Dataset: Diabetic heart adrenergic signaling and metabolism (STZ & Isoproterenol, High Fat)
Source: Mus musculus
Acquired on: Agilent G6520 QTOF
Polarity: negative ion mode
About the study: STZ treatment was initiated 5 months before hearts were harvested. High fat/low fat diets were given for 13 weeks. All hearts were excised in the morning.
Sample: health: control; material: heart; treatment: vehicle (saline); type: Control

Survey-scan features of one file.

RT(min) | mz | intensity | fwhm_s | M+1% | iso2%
5.75 | 325.024 | 4.3e3 | 42 | - | -
5.78 | 864.557 | 8.1e4 | 51 | 55 | 48
5.85 | 157.119 | 4.0e4 | 22 | 11 | -
5.85 | 836.526 | 6.3e3 | 42 | 53 | 19
5.88 | 179.051 | 1.4e4 | 74 | 9 | 5
5.95 | 890.572 | 5.7e3 | 46 | - | -
6.01 | 220.113 | 7.7e3 | 54 | - | -
6.06 | 747.502 | 9.7e4 | 54 | 44 | 12
6.06 | 146.078 | 2.5e4 | 65 | - | -
6.06 | 221.076 | 6.6e3 | 22 | - | -
6.06 | 59.013 | 6.1e3 | 74 | - | -
6.10 | 196.069 | 6.5e3 | 57 | - | -
6.31 | 379.079 | 5.6e3 | 122 | 17 | -
6.35 | 848.564 | 7.2e3 | 52 | - | -
6.38 | 786.491 | 3.2e4 | 54 | 51 | -
6.48 | 849.567 | 4.1e3 | 54 | - | -
6.51 | 850.558 | 6.1e3 | 83 | 45 | -
6.51 | 824.520 | 5.2e3 | 51 | - | -
6.53 | 377.077 | 1.3e4 | 124 | - | -
6.54 | 788.508 | 5.5e3 | 100 | 34 | -
6.64 | 773.517 | 1.5e4 | 58 | - | -
6.76 | 883.516 | 1.1e4 | 52 | 56 | -
6.76 | 857.501 | 9.1e3 | 51 | 58 | -
6.81 | 774.526 | 3.2e4 | 209 | 47 | -
7.03 | 817.555 | 1.3e4 | 80 | - | -
7.08 | 816.552 | 2.6e4 | 74 | - | -
7.11 | 792.516 | 2.0e4 | 79 | 46 | 44
7.16 | 818.538 | 2.2e4 | 86 | 48 | -
7.21 | 180.062 | 1.8e4 | 49 | - | -
7.26 | 820.536 | 5.3e3 | 77 | - | -
7.31 | 844.548 | 6.3e3 | 116 | - | -
7.32 | 210.002 | 5.9e3 | 19 | 10 | 7
7.34 | 859.515 | 8.2e3 | 69 | - | -
7.34 | 770.496 | 5.7e3 | 79 | - | -
7.44 | 860.518 | 4.3e3 | 62 | - | -
7.47 | 776.533 | 5.4e3 | 218 | - | -
7.51 | 833.500 | 7.1e3 | 63 | - | -
7.54 | 619.275 | 3.0e4 | 26 | 35 | 15
7.54 | 207.064 | 5.8e3 | 368 | - | -
7.57 | 599.305 | 9.7e3 | 19 | 33 | -
